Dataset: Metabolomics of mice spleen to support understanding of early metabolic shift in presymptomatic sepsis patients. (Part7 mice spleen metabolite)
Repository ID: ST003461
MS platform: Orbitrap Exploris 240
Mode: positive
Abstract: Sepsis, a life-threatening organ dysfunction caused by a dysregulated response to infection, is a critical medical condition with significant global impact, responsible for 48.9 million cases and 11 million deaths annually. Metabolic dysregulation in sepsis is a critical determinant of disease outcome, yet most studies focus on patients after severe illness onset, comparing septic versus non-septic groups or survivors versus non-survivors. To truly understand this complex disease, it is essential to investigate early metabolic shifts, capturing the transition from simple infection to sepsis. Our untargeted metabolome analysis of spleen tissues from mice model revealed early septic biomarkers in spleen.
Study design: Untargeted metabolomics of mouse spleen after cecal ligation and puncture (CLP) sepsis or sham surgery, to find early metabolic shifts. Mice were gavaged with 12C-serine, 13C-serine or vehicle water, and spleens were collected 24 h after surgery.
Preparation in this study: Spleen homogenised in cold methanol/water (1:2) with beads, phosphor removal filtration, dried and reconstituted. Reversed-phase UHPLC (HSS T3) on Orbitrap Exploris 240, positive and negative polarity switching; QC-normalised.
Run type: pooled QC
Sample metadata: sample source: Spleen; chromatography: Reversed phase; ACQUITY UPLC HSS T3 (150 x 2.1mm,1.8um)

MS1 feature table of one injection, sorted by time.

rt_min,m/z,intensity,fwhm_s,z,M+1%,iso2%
6.89,846.460,5.4e5,3,2,98,-
6.89,655.878,5.2e5,3,-,-,-
6.89,656.046,4.9e5,3,-,-,-
6.89,364.224,4.8e5,4,-,-,-
6.89,619.729,4.7e5,3,-,-,-
6.89,619.127,3.9e5,3,-,-,-
6.89,787.254,2.9e5,3,-,-,-
6.90,267.132,2.0e6,3,1,12,-
6.90,200.128,1.5e6,3,-,-,-
6.90,146.117,1.5e6,2,-,-,-
6.90,547.266,1.5e6,3,-,-,-
6.90,352.166,8.9e5,3,-,-,-
6.90,274.137,8.2e5,3,-,-,-
6.90,686.883,4.6e5,3,2,69,-
6.90,140.107,4.5e5,3,-,-,-
6.90,332.214,4.1e5,4,-,-,-
6.90,389.218,4.0e5,3,-,-,-
6.90,581.354,3.8e5,3,-,-,-
6.90,95.085,3.8e5,7,-,-,-
6.91,564.282,1.3e6,3,1,37,-
6.91,331.163,1.2e6,3,-,-,-
6.91,727.383,4.0e5,3,-,-,-
6.91,411.200,3.9e5,3,-,-,-
6.91,492.316,2.9e5,3,-,-,-
6.92,608.681,2.1e6,3,3,116,-
6.92,283.142,1.8e6,3,-,-,-
6.92,72.081,1.3e6,3,-,-,-
6.92,553.360,9.5e5,3,-,-,-
6.92,696.438,5.7e5,3,-,-,-
6.92,357.236,5.3e5,3,-,-,-
6.92,185.165,5.0e5,3,-,-,-
6.92,348.723,4.6e5,3,-,-,-
6.92,548.327,4.4e5,5,3,73,-
6.92,599.356,3.0e5,3,-,-,-
6.92,912.518,2.9e5,3,-,-,-
6.92,335.137,2.9e5,3,-,-,-
6.92,705.396,2.8e5,3,-,-,-
6.93,865.635,1.8e6,3,-,-,-
6.93,865.836,1.5e6,3,-,-,-
6.93,731.724,9.1e5,3,3,111,-
6.93,848.228,8.1e5,3,-,-,-
6.93,848.029,7.1e5,3,-,-,-
6.93,866.237,6.7e5,3,-,-,-
6.93,825.022,6.5e5,3,-,-,-
6.93,865.233,6.4e5,3,-,-,-
6.93,848.630,6.4e5,3,-,-,-
6.93,348.195,6.3e5,3,-,-,-
6.93,825.625,4.1e5,3,-,-,-
6.93,373.245,3.2e5,5,-,-,-
6.94,842.629,1.6e6,3,-,-,-
6.94,365.147,1.4e6,3,-,-,-
6.94,865.434,1.4e6,3,-,-,-
6.94,842.426,1.3e6,3,1,22,-
6.94,276.181,1.1e6,3,-,-,-
6.94,842.830,1.1e6,4,-,-,-
6.94,866.036,9.7e5,3,-,-,-
6.94,843.030,8.6e5,3,-,-,-
6.94,679.345,7.1e5,3,1,47,-
6.94,825.423,6.9e5,3,-,-,-
6.94,701.328,6.9e5,3,-,-,-
6.94,721.531,6.7e5,3,-,-,-
6.94,848.429,6.1e5,3,-,-,-
6.94,825.223,6.0e5,3,-,-,-
6.94,702.191,5.5e5,3,-,-,-
6.94,702.361,4.6e5,3,-,-,-
6.94,84.406,4.4e5,3,-,-,-
6.94,721.363,4.2e5,4,3,106,-
6.94,843.234,3.7e5,3,-,-,-
6.94,408.251,3.1e5,3,-,-,-
6.94,788.111,2.8e5,5,3,115,-
6.96,750.862,2.5e6,4,2,97,-
6.96,607.722,2.3e6,3,-,-,-
6.96,608.324,1.8e6,3,-,-,-
6.96,766.925,1.7e6,3,2,61,-
6.96,613.942,1.6e6,3,-,-,-
6.96,767.175,1.5e6,3,-,-,-
6.96,613.742,1.5e6,3,-,-,-
6.96,500.910,1.4e6,3,3,71,-
6.96,765.147,1.2e6,3,2,59,-
6.96,766.674,9.8e5,3,1,49,-
6.96,614.142,9.5e5,3,-,-,-
6.96,613.541,9.3e5,3,-,-,-
6.96,764.897,8.8e5,3,2,109,-
6.96,773.132,8.0e5,3,-,-,-
6.96,379.249,6.2e5,3,2,47,-
6.96,772.879,5.7e5,3,2,126,-
6.96,478.266,5.7e5,3,-,-,-
6.96,294.179,5.5e5,2,-,-,-
6.96,227.175,5.2e5,3,-,-,-
6.96,628.326,5.2e5,3,-,-,-
6.96,614.342,5.0e5,3,-,-,-
6.96,511.619,4.9e5,3,-,-,-
6.96,370.736,4.3e5,3,-,-,-
6.96,627.925,4.3e5,3,-,-,-
6.96,498.804,3.6e5,6,2,66,-
6.96,790.652,3.5e5,3,-,-,-
6.97,784.655,2.8e6,3,2,151,-
6.97,529.921,1.4e6,3,3,79,-
6.97,180.102,1.1e6,3,-,-,-
6.97,608.525,9.0e5,3,-,-,-
6.97,805.369,5.6e5,3,2,66,-
6.97,628.125,5.5e5,3,-,-,-
6.97,453.344,4.2e5,2,-,-,-
6.97,330.239,3.9e5,3,-,-,-
6.97,790.400,3.4e5,3,2,56,-
6.97,367.732,3.0e5,3,-,-,-
6.98,247.111,2.8e6,3,-,-,-
6.98,301.152,2.7e6,3,1,18,-
6.98,713.127,2.5e6,3,2,45,-
6.98,712.877,1.6e6,3,2,113,-
6.98,437.273,1.3e6,3,-,-,-
6.98,536.337,9.1e5,3,-,-,-
6.98,219.063,7.9e5,3,-,-,-
6.98,682.336,7.2e5,3,2,90,-
6.98,570.703,6.5e5,3,-,-,-
6.98,570.904,5.8e5,3,-,-,-
6.98,570.503,5.2e5,3,-,-,-
6.98,933.171,3.6e5,3,-,-,-
6.98,571.104,3.1e5,3,-,-,-
6.98,933.224,3.0e5,7,-,-,-
6.98,950.167,3.0e5,3,3,182,-
6.99,763.672,1.4e6,3,-,-,-
6.99,401.262,7.6e5,3,-,-,-
6.99,622.130,5.3e5,3,-,-,-
6.99,621.930,4.9e5,4,-,-,-
6.99,622.331,4.7e5,3,-,-,-
6.99,933.524,3.7e5,7,-,-,-
6.99,678.868,3.4e5,3,-,-,-
7.00,777.411,2.1e6,3,2,51,-
7.00,802.664,1.4e6,3,2,61,-
7.00,320.207,1.4e6,3,-,-,-
7.00,763.422,1.4e6,3,2,55,-
7.00,777.160,1.2e6,3,2,153,-
7.00,610.938,9.5e5,3,-,-,-
7.00,763.170,8.2e5,4,-,-,-
7.00,802.416,8.2e5,3,2,129,-
7.00,611.139,8.1e5,3,-,-,-
7.00,500.344,8.0e5,3,-,-,-
7.00,382.211,7.1e5,3,-,-,-
7.00,679.118,5.9e5,3,-,-,-
7.00,611.339,5.1e5,3,-,-,-
7.00,610.738,4.8e5,3,-,-,-
7.00,622.531,3.8e5,4,-,-,-
7.00,231.170,2.8e5,3,-,-,-
7.01,874.970,1.9e6,3,2,106,-
7.01,352.166,9.9e5,3,-,-,-
7.01,423.275,8.9e5,3,2,36,-
7.01,530.830,5.1e5,3,-,-,-
7.01,324.189,4.3e5,3,-,-,-
7.01,590.976,4.3e5,3,3,105,-
7.01,277.129,3.3e5,3,-,-,-
7.01,757.870,3.3e5,3,2,79,-
7.01,302.207,2.7e5,4,-,-,-
7.02,113.060,1.7e6,3,-,-,-
7.02,318.181,1.5e6,3,1,21,-
7.02,219.123,8.7e5,3,-,-,-
7.02,801.386,8.2e5,3,2,91,-
7.02,704.338,7.4e5,3,2,90,-
7.02,227.212,5.7e5,3,-,-,-
7.02,727.755,5.6e5,3,3,97,-
7.02,747.019,5.4e5,2,-,-,-
7.02,783.468,5.2e5,2,3,123,-
7.02,772.383,5.2e5,3,-,-,-
7.02,77.039,3.6e5,3,-,-,-
7.02,819.622,3.5e5,4,-,-,-
7.02,340.163,2.8e5,3,-,-,-
7.02,77.095,2.8e5,3,-,-,-
7.03,747.856,2.0e6,3,2,82,-
7.03,659.351,1.8e6,3,-,-,-
7.03,659.551,1.6e6,3,-,-,-
7.03,747.219,1.3e6,3,-,-,-
7.03,659.150,1.2e6,3,1,25,-
7.03,763.823,1.1e6,3,2,85,-
7.03,81.875,1.0e6,3,-,-,-
7.03,747.420,9.7e5,3,-,-,-
7.03,81.930,8.6e5,3,-,-,-
7.03,659.751,8.6e5,3,-,-,-
7.03,733.213,7.5e5,3,-,-,-
7.03,733.011,7.0e5,3,-,-,-
7.03,747.620,6.9e5,3,-,-,-
7.03,733.413,5.9e5,3,-,-,-
7.03,691.864,5.5e5,3,2,65,-
7.03,316.223,5.5e5,3,-,-,-
7.03,346.234,5.4e5,3,-,-,-
7.03,774.816,5.4e5,3,2,64,-
7.03,378.239,4.9e5,4,-,-,-
7.03,819.977,4.6e5,3,2,69,-
7.03,763.323,4.5e5,3,-,-,-
7.03,659.952,4.5e5,3,-,-,-
7.03,720.308,4.4e5,3,2,70,-
7.03,933.770,4.0e5,3,-,-,-
7.03,759.347,3.7e5,3,-,-,-
7.03,691.614,3.4e5,3,2,128,-
7.03,81.986,3.3e5,3,-,-,-
7.03,819.422,2.8e5,3,-,-,-
7.04,445.288,1.0e6,3,2,43,-
7.04,276.126,6.7e5,3,-,-,-
7.04,299.140,5.6e5,3,-,-,-
7.04,767.753,3.9e5,3,3,112,-
7.04,376.224,3.9e5,8,-,-,-
7.04,212.176,2.8e5,3,-,-,-
7.05,342.238,8.2e5,4,-,-,-
7.05,479.229,7.8e5,3,-,-,-
7.05,111.117,5.2e5,3,-,-,-
7.05,730.875,4.1e5,3,-,-,-
7.05,803.762,4.0e5,3,-,-,-
7.05,69.070,3.9e5,3,-,-,-
7.05,803.664,2.8e5,5,-,-,-
7.05,213.110,2.8e5,3,-,-,-
7.07,467.301,1.0e6,3,2,42,-
7.07,203.121,5.6e5,4,-,-,-
7.07,631.530,5.2e5,3,-,-,-
7.07,364.233,4.9e5,3,-,-,-
7.07,730.694,3.6e5,5,-,-,-
7.07,730.785,3.5e5,3,-,-,-
7.07,803.863,3.4e5,3,-,-,-
7.08,630.929,2.3e6,3,-,-,-
7.08,631.129,1.8e6,3,-,-,-
7.08,631.330,1.2e6,3,-,-,-
7.08,311.142,1.2e6,3,-,-,-
7.08,630.728,1.1e6,3,-,-,-
7.08,766.057,8.3e5,3,-,-,-
7.08,919.267,5.7e5,3,-,-,-
7.08,918.865,5.7e5,3,-,-,-
7.08,882.479,5.6e5,3,-,-,-
7.08,765.890,5.6e5,3,3,134,-
7.08,919.467,4.9e5,3,-,-,-
7.08,766.391,4.4e5,3,-,-,-
7.08,453.344,4.2e5,3,-,-,-
7.08,793.904,4.2e5,3,2,64,-
7.08,595.649,3.1e5,3,-,-,-
7.08,793.655,2.8e5,3,2,136,-
7.09,769.334,2.0e6,3,1,51,16
7.09,769.243,1.9e6,3,1,26,20
7.09,846.167,1.9e6,3,1,22,18
7.09,845.866,1.7e6,4,2,65,-
7.09,769.425,1.4e6,4,1,61,31
7.09,769.516,1.3e6,3,-,-,-
7.09,845.766,1.1e6,4,2,133,-
7.09,443.323,9.3e5,3,-,-,-
7.09,489.315,9.1e5,3,2,48,-
7.09,846.467,8.2e5,3,-,-,-
7.09,484.313,8.0e5,3,-,-,-
7.09,848.265,5.7e5,5,-,-,-
7.09,819.248,5.6e5,4,-,-,-
7.09,919.066,5.2e5,3,-,-,-
7.09,506.295,4.8e5,3,-,-,-
7.09,847.668,4.4e5,4,2,74,-
7.09,768.879,4.3e5,3,-,-,-
7.09,769.790,4.3e5,4,-,-,-
7.09,772.695,3.8e5,3,-,-,-
7.09,770.881,3.7e5,3,-,-,-
7.09,774.328,3.2e5,3,1,70,-
7.09,774.237,3.1e5,3,-,-,-
7.09,774.419,3.1e5,5,-,-,-
7.09,774.146,3.1e5,5,-,-,-
7.09,751.719,2.8e5,3,-,-,-
7.10,281.184,2.3e6,4,1,15,-
7.10,845.966,2.0e6,4,-,-,-
7.10,846.067,2.0e6,3,1,15,23
7.10,769.152,1.8e6,4,-,-,-
7.10,769.061,1.6e6,4,1,15,25
7.10,770.518,1.2e6,3,1,20,-
7.10,768.970,1.0e6,4,1,12,40
7.10,770.608,9.2e5,3,-,-,-
7.10,705.224,8.5e5,4,1,73,-
7.10,770.699,8.4e5,3,-,-,-
7.10,578.298,8.0e5,3,1,34,-
7.10,600.280,7.7e5,3,1,39,-
7.10,770.791,7.7e5,3,-,-,-
7.10,769.607,7.6e5,3,-,-,-
7.10,806.168,7.5e5,3,2,60,-
7.10,706.309,7.3e5,3,-,-,-
7.10,705.140,6.8e5,4,3,75,-
7.10,939.739,6.3e5,5,3,146,-
7.10,847.367,6.2e5,4,2,52,-
7.10,847.567,5.8e5,3,2,81,-
7.10,939.850,5.6e5,5,-,-,-
7.10,358.270,5.5e5,5,-,-,-
7.10,805.918,5.4e5,3,2,124,-
7.10,769.697,5.2e5,3,-,-,-
7.10,846.568,5.0e5,3,2,60,-
7.10,771.152,5.0e5,3,-,-,-
7.10,706.391,4.8e5,3,-,-,-
7.10,847.268,4.7e5,3,2,56,-
7.10,939.629,4.5e5,3,3,147,-
7.10,705.057,4.4e5,5,3,170,-
7.10,704.974,4.3e5,3,3,203,-
7.10,706.141,4.3e5,3,3,149,-
7.10,940.182,4.2e5,5,-,-,-
7.10,706.642,3.5e5,3,-,-,-
7.10,706.559,3.3e5,3,-,-,-
7.10,847.966,3.0e5,4,2,80,-
7.10,849.563,2.9e5,3,-,-,-
7.10,941.519,2.8e5,3,-,-,-
7.10,773.965,2.7e5,3,-,-,-
7.11,511.328,1.0e6,3,2,55,-
7.11,88.022,7.1e5,3,-,-,-
7.11,245.138,4.2e5,2,-,-,-
7.11,819.047,4.1e5,5,-,-,-
7.11,721.424,3.9e5,3,3,130,-
7.11,285.131,3.9e5,3,-,-,-
7.11,167.107,3.7e5,22,-,-,-
7.11,819.147,3.4e5,3,-,-,-
7.11,777.897,3.4e5,3,-,-,-
7.11,645.136,3.0e5,3,-,-,-
7.11,851.660,2.9e5,4,-,-,-
7.12,241.204,2.5e6,3,2,32,-
7.12,228.232,7.5e5,3,-,-,-
7.13,852.693,2.0e6,3,2,60,-
7.13,366.236,1.2e6,3,-,-,-
7.13,852.442,1.1e6,3,2,164,-
7.13,533.341,9.1e5,3,2,53,-
7.13,682.557,8.3e5,3,-,-,-
7.13,682.356,7.7e5,3,-,-,-
7.13,280.238,5.3e5,2,-,-,-
7.13,213.160,4.9e5,3,-,-,-
7.13,682.757,4.7e5,3,-,-,-
7.13,593.328,4.6e5,3,-,-,-
7.13,682.155,3.4e5,3,-,-,-
7.14,159.065,2.5e6,5,1,8,-
7.14,627.688,1.4e6,3,3,113,-
7.14,219.138,7.3e5,3,-,-,-
7.14,373.090,6.0e5,3,-,-,-
7.14,335.134,5.7e5,4,-,-,-
7.14,366.176,5.7e5,3,-,-,-
7.14,229.144,4.6e5,4,-,-,-
7.14,301.162,4.2e5,3,-,-,-
7.14,780.942,2.8e5,3,-,-,-
7.15,768.393,2.5e6,3,3,73,-
7.15,768.226,1.7e6,3,3,107,-
7.15,921.870,1.5e6,3,-,-,-
7.15,922.070,1.4e6,3,-,-,-
7.15,921.669,1.3e6,3,-,-,-
7.15,922.271,1.0e6,3,-,-,-
7.15,753.888,9.5e5,3,3,73,-
7.15,555.354,9.2e5,3,2,47,-
7.15,229.227,9.1e5,3,-,-,-
7.15,904.464,8.3e5,3,-,-,-
7.15,552.843,6.8e5,3,2,52,-
7.15,904.663,6.8e5,3,-,-,-
7.15,753.720,6.6e5,3,3,158,-
7.15,780.441,6.4e5,3,-,-,-
7.15,921.469,5.8e5,3,-,-,-
7.15,768.058,5.8e5,3,-,-,-
7.15,922.469,5.8e5,2,-,-,-
7.15,904.263,5.8e5,3,-,-,-
7.15,697.899,5.0e5,2,-,-,-
7.15,904.863,4.9e5,3,-,-,-
7.15,905.064,4.1e5,2,-,-,-
7.15,780.190,3.7e5,3,2,128,-
7.15,904.061,3.4e5,3,-,-,-
7.15,241.141,3.2e5,4,-,-,-
7.15,753.554,3.0e5,3,-,-,-
7.16,332.197,1.0e6,3,-,-,-
7.16,577.367,6.1e5,3,-,-,-
7.16,374.229,3.5e5,3,-,-,-
7.16,658.770,2.9e5,3,-,-,-
7.16,780.232,2.9e5,5,3,92,-
7.18,536.342,6.2e5,3,-,-,-
7.18,223.130,5.2e5,5,-,-,-
7.18,107.086,4.4e5,6,-,-,-
7.18,614.838,4.2e5,3,-,-,-
7.18,830.457,3.9e5,3,-,-,-
7.18,321.131,3.6e5,3,-,-,-
7.18,830.356,3.5e5,3,-,-,-
7.18,830.557,3.2e5,3,-,-,-
7.18,811.083,2.9e5,3,3,96,-
7.18,695.644,2.9e5,3,-,-,-
7.19,599.380,5.3e5,3,2,58,-
7.19,378.239,4.6e5,3,-,-,-
7.19,811.250,3.8e5,3,3,88,-
7.19,973.297,3.2e5,3,-,-,-
7.19,632.360,2.7e5,3,3,82,-
7.20,805.682,9.4e5,3,-,-,-
7.20,805.933,7.3e5,3,-,-,-
7.20,805.430,4.4e5,5,1,60,-
7.20,621.393,4.3e5,3,-,-,-
7.20,806.184,4.0e5,3,-,-,-
7.20,644.748,3.5e5,3,-,-,-
7.20,644.948,3.2e5,3,-,-,-
7.21,251.185,2.9e6,5,1,13,-
7.21,472.302,8.1e5,3,-,-,-
7.21,273.167,7.7e5,5,-,-,-
7.21,782.423,5.0e5,3,3,147,-
7.22,665.420,3.9e5,3,-,-,-
7.22,233.115,3.9e5,3,-,-,-
7.22,117.091,3.5e5,5,-,-,-
7.22,207.159,2.8e5,6,-,-,-
7.23,331.142,1.1e6,3,-,-,-
7.24,177.112,1.3e6,3,-,-,-
7.24,103.039,1.1e6,3,-,-,-
7.24,327.170,1.1e6,3,-,-,-
7.24,199.094,9.3e5,3,-,-,-
7.24,127.015,6.1e5,3,-,-,-
7.24,121.049,5.0e5,3,-,-,-
7.24,101.060,4.3e5,5,-,-,-
7.24,349.152,3.8e5,3,-,-,-
7.24,637.429,2.8e5,3,-,-,-
7.25,332.197,1.7e6,3,-,-,-
